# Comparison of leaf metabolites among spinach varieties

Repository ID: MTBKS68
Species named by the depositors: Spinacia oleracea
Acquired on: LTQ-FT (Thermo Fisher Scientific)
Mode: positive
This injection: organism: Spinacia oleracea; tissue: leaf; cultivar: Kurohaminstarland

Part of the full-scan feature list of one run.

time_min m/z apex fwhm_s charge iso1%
0.15 380.032 1.3e5 29 - -
0.32 376.039 4.1e5 14 - -
0.35 379.038 5.7e4 11 - -
0.55 380.032 1.4e5 14 - -
0.78 378.035 5.9e5 115 1 13
0.78 377.042 1.0e5 59 - -
1.09 236.184 6.0e4 47 - -
1.26 376.039 3.6e5 12 - -
1.55 810.399 5.9e4 18 - -
1.63 379.038 6.9e4 28 - -
1.63 236.184 6.0e4 21 - -
2.02 376.039 3.7e5 12 - -
2.10 376.038 6.9e5 59 1 1
2.23 378.035 6.8e5 40 1 14
2.26 377.041 1.1e5 72 - -
2.26 236.184 8.0e4 51 - -
2.26 609.264 6.4e4 57 - -
2.49 376.039 3.3e5 10 - -
2.73 235.180 4.1e5 49 1 16
2.73 540.616 6.6e4 14 - -
3.00 378.035 5.0e5 27 - -
3.38 376.039 3.7e5 9 - -
3.55 380.032 1.5e5 21 - -
3.55 379.038 7.2e4 39 - -
3.68 379.038 7.5e4 24 - -
3.82 236.184 6.3e4 82 - -
4.05 380.032 1.5e5 26 - -
4.14 235.181 2.8e5 12 - -
4.29 378.035 5.5e5 64 - -
4.29 380.032 1.5e5 14 - -
4.55 378.035 5.3e5 12 1 14
4.55 235.180 3.3e5 11 - -
4.55 377.041 9.6e4 199 - -
4.55 609.264 5.9e4 218 1 30
4.65 235.181 3.1e5 8 - -
4.69 378.035 5.1e5 8 - -
4.95 376.039 3.5e5 12 - -
5.02 378.035 5.3e5 30 - -
5.02 236.184 6.5e4 30 - -
5.42 236.184 5.5e4 26 - -
5.48 380.032 1.4e5 30 - -
5.65 810.400 6.5e4 60 - -
5.75 235.180 3.2e5 35 - -
5.75 379.038 6.4e4 16 1 13
5.86 376.039 3.7e5 8 - -
5.95 378.035 5.5e5 48 - -
5.95 235.180 3.4e5 19 - -
5.95 380.032 1.6e5 12 - -
6.22 235.165 3.0e6 10 - -
6.22 586.401 2.4e6 5 1 31
6.22 235.164 6.1e5 10 - -
6.22 118.086 9.1e4 8 - -
6.25 394.318 1.1e5 9 - -
6.28 1495.725 7.6e4 16 - -
6.38 360.149 1.2e5 6 - -
6.38 702.265 8.1e4 6 - -
6.38 376.037 6.6e4 6 - -
6.42 325.112 4.0e5 13 - -
6.45 800.301 8.7e4 11 - -
6.45 343.123 6.4e4 11 - -
6.48 458.186 5.8e5 9 1 24
6.48 157.097 1.7e5 9 - -
6.48 231.134 6.8e4 5 - -
6.51 649.217 1.2e5 13 1 35
6.57 685.238 2.1e5 21 1 21
6.57 1027.353 6.1e4 17 - -
6.60 325.113 3.8e5 12 1 13
6.60 1044.381 6.3e4 15 - -
6.67 543.131 1.9e5 11 1 21
6.67 287.123 1.7e5 7 - -
6.67 522.202 1.2e5 11 1 21
6.70 629.239 1.0e5 9 - -
6.73 702.265 1.7e5 18 1 25
6.73 1065.310 6.6e4 15 - -
6.76 381.079 3.3e5 20 1 14
6.76 360.150 2.7e5 22 1 16
6.76 723.194 2.4e5 18 1 30
6.79 263.016 9.7e4 10 - -
6.82 376.038 1.4e5 22 - -
6.82 378.035 1.1e5 26 - -
6.82 235.180 6.4e4 16 - -
6.89 613.158 3.1e5 6 - -
6.89 307.083 1.7e5 8 - -
6.92 308.091 2.4e6 6 1 2
6.94 159.113 3.5e5 7 - -
6.94 650.206 2.1e5 10 1 25
6.94 159.112 7.0e4 10 - -
6.97 460.202 1.2e5 11 - -
7.06 381.079 1.6e5 26 1 12
7.06 723.194 6.0e4 20 - -
7.06 251.069 5.6e4 8 - -
7.10 242.990 6.8e4 8 - -
7.13 585.105 6.1e4 12 - -
7.28 230.989 6.6e4 8 - -
7.33 360.150 1.5e5 21 1 19
7.33 235.180 6.0e4 17 - -
7.35 378.035 1.1e5 30 1 23
7.35 492.174 8.4e4 18 - -
7.35 342.085 6.2e4 5 - -
7.38 423.016 7.6e4 6 - -
7.40 150.058 9.7e4 13 - -
7.43 342.085 6.7e4 6 - -
7.45 230.990 1.7e5 6 - -
7.50 230.990 2.0e5 18 - -
7.50 423.016 1.0e5 9 1 19
7.55 210.061 1.6e5 27 - -
7.58 360.150 1.6e5 35 - -
7.58 378.035 1.2e5 9 - -
7.61 230.990 2.3e5 21 1 7
7.61 402.087 9.5e4 24 1 17
7.61 552.176 5.7e4 54 - -
7.63 376.038 1.5e5 17 - -
7.66 610.283 5.7e4 67 - -
8.01 376.038 1.8e5 22 - -
8.01 360.149 1.0e5 7 - -
8.54 235.180 7.8e4 137 - -
9.06 378.035 1.3e5 70 - -
9.96 308.091 1.3e6 6 - -
9.96 308.089 2.4e5 6 - -
10.01 500.117 1.3e5 6 - -
10.06 500.048 7.4e4 9 - -
10.06 230.990 6.9e4 9 - -
10.06 596.061 5.9e4 7 2 41
10.09 402.087 1.0e5 9 - -
10.15 378.035 1.4e5 85 1 13
10.77 235.180 8.3e4 35 - -
10.91 307.083 1.5e5 15 - -
10.91 613.158 7.8e4 15 1 16
11.65 235.180 8.0e4 48 1 18
11.68 378.035 1.4e5 72 - -
11.68 173.128 9.6e4 9 - -
11.88 132.102 6.6e4 14 - -
11.91 173.128 4.4e5 11 1 10
11.97 173.128 2.6e5 10 1 17
12.07 182.081 1.9e5 10 - -
12.07 223.107 1.6e5 7 - -
12.07 378.035 1.2e5 23 1 18
12.13 235.180 7.2e4 11 1 24
12.23 376.038 1.6e5 12 - -
12.26 132.102 1.0e5 12 - -
12.29 173.128 6.6e5 12 1 12
12.32 173.127 1.3e5 15 - -
12.36 132.102 7.9e4 9 - -
12.42 173.129 1.6e5 15 - -
12.61 235.180 8.2e4 13 1 15
12.75 235.180 8.6e4 48 1 20
13.00 376.038 1.5e5 18 - -
13.00 199.191 8.1e4 5 - -
13.03 199.192 8.9e4 5 - -
13.24 430.191 7.1e4 8 - -
13.52 235.180 9.1e4 40 - -
13.76 378.035 1.5e5 78 - -
14.13 378.035 1.6e5 20 1 14
14.13 402.197 1.3e5 9 1 17
14.13 198.113 6.0e4 9 - -
14.18 198.112 1.1e5 8 - -
14.23 235.180 9.9e4 31 1 20
14.50 207.113 5.4e5 9 1 12
14.50 166.086 4.0e5 7 1 12
14.56 166.086 2.9e5 9 1 17
14.66 651.251 6.9e4 6 - -
15.23 378.035 1.7e5 69 - -
15.23 448.188 5.6e4 8 - -
15.66 810.915 1.4e5 595 - -
15.69 378.035 1.8e5 27 1 12
15.85 376.038 1.9e5 7 - -
15.88 645.249 7.4e4 13 1 28
16.04 378.035 1.5e5 20 - -
16.12 810.414 1.5e5 540 - -
16.36 336.816 7.2e4 13 - -
16.39 517.227 5.8e4 9 1 24
16.46 386.202 8.5e4 11 - -
16.55 811.417 5.7e4 461 1 17
16.58 385.185 5.7e4 7 1 21
16.69 965.276 1.6e5 10 1 46
16.95 246.123 2.8e5 7 - -
16.95 593.197 1.4e5 13 1 26
16.95 409.187 7.5e4 7 - -
16.97 205.097 6.8e5 9 1 9
17.00 737.239 7.6e4 9 1 40
17.00 205.098 6.2e4 15 - -
17.06 633.715 1.6e5 10 - -
17.11 633.515 2.2e5 10 - -
17.11 633.314 1.2e5 8 - -
17.11 633.916 9.9e4 10 - -
17.14 376.038 2.6e5 85 1 14
17.29 1095.473 5.6e4 10 - -
17.37 378.035 1.5e5 10 - -
17.37 657.165 1.0e5 10 1 31
17.57 833.234 2.2e5 10 1 45
17.57 288.134 6.7e4 8 - -
17.69 376.038 2.5e5 36 - -
17.69 380.032 6.0e4 20 - -
17.72 378.035 1.9e5 51 - -
17.72 1112.081 9.9e4 8 - -
17.72 1112.282 9.1e4 8 - -
17.72 1111.881 7.5e4 8 1 60
17.72 1112.482 6.7e4 8 - -
17.93 965.276 1.3e5 9 - -
17.93 1117.687 1.1e5 10 - -
